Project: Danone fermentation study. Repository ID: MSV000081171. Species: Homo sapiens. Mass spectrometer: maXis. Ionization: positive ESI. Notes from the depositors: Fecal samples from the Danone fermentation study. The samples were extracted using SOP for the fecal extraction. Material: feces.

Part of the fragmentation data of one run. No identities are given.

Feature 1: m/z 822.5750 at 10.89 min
low [0-10%]: 438.292	526.351 | mid [10-50%]: 200.123	615.580	726.164	803.231	820.244	820.558	820.914 | high [50-100%]: 822.570

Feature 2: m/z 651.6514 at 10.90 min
low [0-10%]: 648.109	648.444	648.769	649.444 | mid [10-50%]: 338.107 | high [50-100%]: 337.105

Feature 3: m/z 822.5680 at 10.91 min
low [0-10%]: 87.041	117.092	725.495	815.240	821.064 | mid [10-50%]: 819.891	820.237	820.570	820.911 | high [50-100%]: 822.574

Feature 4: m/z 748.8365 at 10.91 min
low [0-10%]: 615.582	747.045 | mid [10-50%]: 726.500	744.855	745.177	745.504	745.841 | high [50-100%]: 725.498	725.835	726.164

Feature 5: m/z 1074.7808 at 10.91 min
mid [10-50%]: 117.092	621.427	679.463	738.510	795.550	853.586	911.639	969.663	1073.238 | high [50-100%]: 1074.772

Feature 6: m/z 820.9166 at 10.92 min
high [50-100%]: 101.070	117.089	323.898	325.213	447.296	725.832	737.512	816.557	818.931	820.921

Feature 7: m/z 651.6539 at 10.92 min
low [0-10%]: 648.093	648.504	648.774	649.430	649.537 | mid [10-50%]: 338.112	648.447 | high [50-100%]: 337.105

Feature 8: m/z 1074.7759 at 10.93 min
mid [10-50%]: 87.044	447.285	621.418	679.450	725.498	796.567	854.594	911.636	1027.746 | high [50-100%]: 1074.770

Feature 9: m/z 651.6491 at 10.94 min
low [0-10%]: 337.049	648.101	648.445	648.727	648.784	649.108	649.414	649.441 | mid [10-50%]: 338.107 | high [50-100%]: 337.104

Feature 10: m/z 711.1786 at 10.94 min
mid [10-50%]: 117.089	158.966	186.124	195.150	215.149	366.141	707.585	708.578	709.484 | high [50-100%]: 365.134

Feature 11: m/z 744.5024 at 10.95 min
low [0-10%]: 741.196 | mid [10-50%]: 117.090	726.503	741.496	742.526	742.841 | high [50-100%]: 725.497	725.832	726.167	744.497

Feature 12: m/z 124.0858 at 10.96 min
low [0-10%]: 121.952 | high [50-100%]: 124.087

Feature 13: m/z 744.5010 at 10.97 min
low [0-10%]: 81.029	200.125	741.487 | mid [10-50%]: 726.167	726.507	742.508	742.846 | high [50-100%]: 725.504	725.830	744.501

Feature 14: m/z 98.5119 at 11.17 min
low [0-10%]: 77.998	80.970	87.118 | mid [10-50%]: 90.948	95.010	97.009 | high [50-100%]: 87.003	96.008

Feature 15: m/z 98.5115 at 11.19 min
low [0-10%]: 78.999	80.972	82.994	86.002	88.007	90.945 | mid [10-50%]: 77.999	97.009 | high [50-100%]: 87.004	96.009

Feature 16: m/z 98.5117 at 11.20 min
low [0-10%]: 78.985	84.949	88.004	90.948	95.010	97.009 | mid [10-50%]: 77.998	86.006 | high [50-100%]: 87.004	96.008

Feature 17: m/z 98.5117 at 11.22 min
low [0-10%]: 85.990	86.004	95.010 | mid [10-50%]: 90.949	96.009	97.010 | high [50-100%]: 87.004

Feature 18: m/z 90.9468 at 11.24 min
low [0-10%]: 87.029 | mid [10-50%]: 77.061	79.996	88.023	89.001 | high [50-100%]: 87.004	88.004

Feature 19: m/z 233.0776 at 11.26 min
low [0-10%]: 207.032 | mid [10-50%]: 105.029	180.910	187.928	219.917	229.942 | high [50-100%]: 188.921	193.930	211.940	233.076

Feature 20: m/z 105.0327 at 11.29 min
low [0-10%]: 80.991	88.006	95.041 | mid [10-50%]: 77.037 | high [50-100%]: 105.031

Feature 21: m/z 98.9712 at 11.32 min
low [0-10%]: 80.972 | mid [10-50%]: 89.000	97.012 | high [50-100%]: 87.003	96.009

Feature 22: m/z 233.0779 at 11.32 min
low [0-10%]: 208.131 | mid [10-50%]: 105.032	170.913	186.939	188.921	193.111	193.930	211.944	214.934 | high [50-100%]: 233.077

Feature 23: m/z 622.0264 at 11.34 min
low [0-10%]: 105.033	194.972	244.925	247.934	288.933	393.956	475.991 | mid [10-50%]: 477.985	539.998 | high [50-100%]: 622.027

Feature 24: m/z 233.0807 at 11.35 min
low [0-10%]: 175.920	193.925	209.950 | mid [10-50%]: 105.034	170.914	188.924	197.012	211.941	218.069 | high [50-100%]: 233.078

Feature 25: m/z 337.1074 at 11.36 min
low [0-10%]: 98.982	105.035	188.925	209.027	250.881	312.836	313.050	330.804 | mid [10-50%]: 330.847 | high [50-100%]: 337.104

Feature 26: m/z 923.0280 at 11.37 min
low [0-10%]: 229.921	808.002 | mid [10-50%]: 247.930	250.914	321.930	453.949	565.964	790.988 | high [50-100%]: 677.978	789.992

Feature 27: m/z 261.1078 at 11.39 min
low [0-10%]: 118.903	162.899	172.952	180.906	189.125	227.944	237.944	257.938 | mid [10-50%]: 256.887 | high [50-100%]: 261.110

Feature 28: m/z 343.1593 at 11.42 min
low [0-10%]: 105.014	149.058	170.918	190.963	287.863	300.887	340.819 | mid [10-50%]: 105.033	164.079 | high [50-100%]: 163.075

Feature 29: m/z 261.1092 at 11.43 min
low [0-10%]: 142.940	179.001	182.898	183.927	191.871	196.907	200.032 | high [50-100%]: 261.112

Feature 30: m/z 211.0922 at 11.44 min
low [0-10%]: 93.070	103.037	135.117	150.062	165.090	168.097	170.913	193.928 | mid [10-50%]: 105.033 | high [50-100%]: 149.059
